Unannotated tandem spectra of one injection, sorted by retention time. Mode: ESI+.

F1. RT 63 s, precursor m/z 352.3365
59.030 | 100; 59.052 | 5
59.063 | 5; 59.991 | 2
60.033 | 8; 61.009 | 6
71.029 | 5; 73.046 | 20
75.026 | 12; 83.084 | 6
91.058 | 6; 209.222 | 3

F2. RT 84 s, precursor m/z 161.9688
56.964 | 11; 58.997 | 8
80.966 | 4; 82.013 | 100
82.052 | 5; 83.015 | 8
84.010 | 6; 84.957 | 4
96.944 | 4; 100.023 | 44
101.024 | 11; 102.022 | 4
115.054 | 4; 118.014 | 4
118.033 | 26; 119.084 | 4
123.026 | 4; 140.952 | 4

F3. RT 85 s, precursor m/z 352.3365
59.030 | 70; 60.030 | 25
71.952 | 25; 73.046 | 100
77.041 | 25; 84.959 | 63
93.036 | 71; 99.061 | 47
133.005 | 25; 169.140 | 24
234.889 | 24; 272.317 | 25
273.849 | 24; 278.847 | 25
292.913 | 24; 297.834 | 33
307.341 | 25; 337.300 | 25

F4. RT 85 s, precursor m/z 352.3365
56.964 | 49; 59.030 | 44
69.068 | 23; 71.952 | 18
73.045 | 17; 77.041 | 33
84.960 | 100; 93.036 | 17
115.953 | 18; 162.917 | 17
176.898 | 30; 190.918 | 21
192.876 | 58; 226.886 | 18
230.933 | 17; 254.877 | 17
282.847 | 22; 297.336 | 17

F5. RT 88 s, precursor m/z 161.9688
51.022 | 100; 51.062 | 6
77.007 | 68; 77.029 | 6
82.009 | 98; 82.036 | 5
95.996 | 12; 105.031 | 99
105.076 | 10; 154.008 | 50

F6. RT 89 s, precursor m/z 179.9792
56.964 | 72; 60.977 | 16
68.991 | 7; 69.031 | 13
69.068 | 5; 82.013 | 100
84.010 | 37; 100.019 | 17
117.988 | 15; 125.857 | 6
132.964 | 17; 136.995 | 15
160.922 | 15; 161.922 | 24
162.916 | 11; 172.980 | 31
174.974 | 16; 176.898 | 15

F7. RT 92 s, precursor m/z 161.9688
56.966 | 9; 82.013 | 100
82.051 | 5; 82.113 | 4
84.009 | 8; 99.976 | 8
100.023 | 30; 117.987 | 8
118.033 | 25; 139.951 | 8
155.003 | 4

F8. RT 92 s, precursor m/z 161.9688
56.965 | 100; 57.008 | 6
57.024 | 19; 58.997 | 96
59.038 | 2; 60.996 | 99
61.029 | 7; 82.009 | 36
82.085 | 4; 85.072 | 18
85.084 | 17; 98.977 | 99
125.847 | 3; 154.010 | 97
154.074 | 8

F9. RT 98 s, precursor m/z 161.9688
56.964 | 100; 56.995 | 10
71.951 | 41; 72.914 | 21
79.945 | 42; 79.979 | 11
80.047 | 27; 82.970 | 41
84.957 | 42; 95.918 | 41
100.972 | 36; 112.920 | 63
114.955 | 42; 118.962 | 42
120.980 | 41; 136.976 | 40
140.003 | 41; 140.931 | 39

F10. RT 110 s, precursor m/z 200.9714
56.964 | 13; 83.982 | 9
84.959 | 100; 84.997 | 10
85.963 | 10; 86.993 | 10
98.977 | 42; 99.977 | 9
100.975 | 17; 102.974 | 10
108.960 | 13; 109.962 | 9
116.986 | 9; 134.997 | 15
138.971 | 14; 152.969 | 9
154.965 | 22; 190.986 | 16

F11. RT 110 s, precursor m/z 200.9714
56.964 | 100; 66.969 | 11
71.951 | 48; 80.966 | 32
82.964 | 11; 84.959 | 43
88.948 | 11; 98.976 | 35
100.974 | 42; 111.112 | 11
112.919 | 11; 116.987 | 21
118.985 | 11; 132.965 | 16
134.998 | 19; 135.996 | 20
153.008 | 11; 172.957 | 11

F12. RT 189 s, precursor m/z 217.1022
56.963 | 89; 58.004 | 4
70.063 | 67; 97.989 | 79
114.953 | 81; 116.929 | 95
122.900 | 93; 122.940 | 4
124.074 | 100; 124.109 | 5
129.997 | 95; 130.045 | 5
130.062 | 5; 154.906 | 86
187.986 | 4; 188.873 | 4
191.213 | 28; 191.969 | 81

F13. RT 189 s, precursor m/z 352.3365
59.031 | 68; 70.063 | 22
73.045 | 100; 74.045 | 24
75.026 | 23; 77.041 | 45
85.047 | 23; 87.060 | 23
93.037 | 22; 97.102 | 22
105.072 | 23; 116.096 | 23
146.061 | 22; 152.069 | 22
169.014 | 22; 171.154 | 23
223.060 | 23; 251.076 | 23

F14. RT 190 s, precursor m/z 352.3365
59.031 | 100; 59.064 | 5
70.063 | 7; 73.047 | 7
75.025 | 18; 77.040 | 20
81.033 | 7; 86.117 | 2
93.037 | 14; 110.068 | 7
123.079 | 7; 137.031 | 6
146.057 | 7; 158.922 | 4
192.852 | 7

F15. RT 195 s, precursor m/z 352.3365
59.031 | 100; 60.030 | 14
72.082 | 13; 73.046 | 97
75.025 | 29; 80.998 | 14
88.061 | 14; 91.056 | 13
115.093 | 13; 128.049 | 14
129.107 | 18; 146.059 | 13
151.109 | 14; 169.093 | 13
188.068 | 15; 214.895 | 13
272.832 | 13; 330.316 | 11

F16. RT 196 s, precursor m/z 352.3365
56.963 | 6; 57.070 | 9
58.993 | 8; 59.030 | 100
67.052 | 9; 73.045 | 19
75.025 | 9; 77.041 | 14
91.056 | 9; 149.812 | 5
163.024 | 8; 164.914 | 7
212.981 | 9; 222.877 | 7
249.041 | 9; 272.020 | 9
288.871 | 10; 325.754 | 7

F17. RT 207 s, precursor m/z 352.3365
59.031 | 100; 60.030 | 10
60.956 | 6; 61.011 | 20
73.045 | 20; 75.026 | 10
77.041 | 30; 79.019 | 20
81.017 | 11; 93.038 | 9
95.050 | 10; 97.045 | 10
111.059 | 10; 120.900 | 6
134.939 | 10; 192.979 | 11
199.950 | 10; 212.861 | 11

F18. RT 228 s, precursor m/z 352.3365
55.932 | 6; 57.016 | 7
59.031 | 100; 59.061 | 13
60.034 | 4; 70.063 | 7
73.046 | 11; 75.025 | 10
77.025 | 7; 77.042 | 16
91.056 | 7; 93.036 | 8
109.067 | 6; 194.855 | 8
198.868 | 7; 226.860 | 7
265.820 | 7; 343.132 | 3

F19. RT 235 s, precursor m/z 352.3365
59.031 | 100; 60.031 | 15
60.959 | 10; 70.066 | 10
73.045 | 10; 75.025 | 10
77.003 | 10; 77.040 | 20
78.042 | 11; 83.093 | 9
86.097 | 10; 97.039 | 9
98.973 | 10; 105.072 | 11
144.956 | 10; 156.823 | 10
192.879 | 10; 348.806 | 10

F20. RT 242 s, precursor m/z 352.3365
55.052 | 12; 57.071 | 11
59.031 | 100; 73.046 | 47
75.026 | 12; 77.041 | 23
85.045 | 11; 87.060 | 34
97.102 | 11; 99.061 | 33
113.075 | 12; 125.133 | 11
127.092 | 21; 128.090 | 12
175.147 | 11; 210.826 | 11
212.920 | 11; 216.906 | 12

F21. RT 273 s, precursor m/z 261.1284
55.932 | 43; 78.018 | 43
86.096 | 89; 96.935 | 23
100.966 | 44; 115.006 | 49
127.072 | 44; 136.988 | 44
146.972 | 44; 147.928 | 44
149.983 | 45; 166.954 | 47
181.979 | 22; 187.849 | 26
192.854 | 45; 216.975 | 30
220.869 | 34; 261.126 | 100

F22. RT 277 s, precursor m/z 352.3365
55.054 | 19; 57.071 | 9
59.031 | 100; 59.069 | 9
61.010 | 10; 63.007 | 10
73.046 | 19; 74.044 | 6
75.024 | 18; 77.041 | 27
79.020 | 19; 95.050 | 8
97.988 | 10; 132.977 | 10
192.854 | 8; 231.923 | 4
254.934 | 4; 272.828 | 7

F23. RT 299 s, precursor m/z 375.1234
70.065 | 100; 70.079 | 47
114.993 | 39; 139.007 | 35
165.066 | 100; 252.027 | 63
252.175 | 5; 264.040 | 3
272.735 | 2; 295.766 | 3

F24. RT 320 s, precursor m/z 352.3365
55.055 | 7; 57.068 | 7
59.031 | 100; 59.063 | 7
60.029 | 6; 61.008 | 9
61.029 | 3; 69.069 | 6
73.046 | 7; 75.026 | 13
77.043 | 13; 85.046 | 6
99.007 | 3; 99.125 | 3
111.045 | 6; 225.261 | 2
269.802 | 4; 313.818 | 2

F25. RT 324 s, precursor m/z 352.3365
59.031 | 100; 59.065 | 5
62.989 | 10; 76.024 | 10
77.042 | 21; 85.044 | 7
99.060 | 8; 113.078 | 11
128.050 | 11; 158.058 | 4
194.853 | 3; 218.885 | 11
225.828 | 10; 265.879 | 6

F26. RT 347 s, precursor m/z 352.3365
53.037 | 22; 55.054 | 12
59.030 | 100; 59.054 | 4
59.066 | 6; 75.025 | 30
77.042 | 40; 99.061 | 21
104.847 | 12; 170.865 | 20
170.939 | 2; 176.878 | 22
176.930 | 3; 188.057 | 20
218.811 | 3; 220.027 | 9
316.026 | 6; 341.363 | 8

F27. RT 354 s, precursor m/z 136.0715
55.933 | 51; 55.957 | 4
56.964 | 100; 56.997 | 5
67.051 | 53; 67.084 | 2
72.936 | 14; 98.956 | 50
98.982 | 5; 98.998 | 4
99.015 | 2; 120.045 | 55
120.089 | 5; 121.026 | 52

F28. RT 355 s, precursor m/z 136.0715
53.039 | 100; 53.069 | 13
56.964 | 96; 62.076 | 45
65.040 | 98; 65.072 | 16
117.960 | 97; 117.992 | 12
118.004 | 12; 118.041 | 5

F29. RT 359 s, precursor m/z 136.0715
51.022 | 49; 51.055 | 3
51.939 | 100; 51.971 | 4
53.939 | 37; 55.933 | 100
55.976 | 4; 56.932 | 21
64.943 | 48; 64.967 | 6
64.977 | 4; 72.936 | 60
72.972 | 4; 81.936 | 50
81.975 | 5; 102.872 | 4
120.901 | 50; 120.947 | 2

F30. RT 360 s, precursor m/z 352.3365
55.053 | 33; 59.030 | 100
59.063 | 5; 60.031 | 13
61.009 | 24; 69.068 | 11
73.048 | 11; 75.028 | 11
77.041 | 33; 87.062 | 11
91.094 | 6; 93.036 | 22
100.061 | 11; 107.046 | 11
119.081 | 11; 128.978 | 7
136.991 | 11; 207.146 | 11

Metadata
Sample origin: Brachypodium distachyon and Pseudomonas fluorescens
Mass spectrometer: 6520 Quadrupole Time-of-Flight LC/MS
Study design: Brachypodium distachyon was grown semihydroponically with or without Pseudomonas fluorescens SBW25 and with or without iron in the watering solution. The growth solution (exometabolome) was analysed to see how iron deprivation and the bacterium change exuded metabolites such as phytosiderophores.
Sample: material: plant growth solution; strain: Bd21 and SBW25
Title: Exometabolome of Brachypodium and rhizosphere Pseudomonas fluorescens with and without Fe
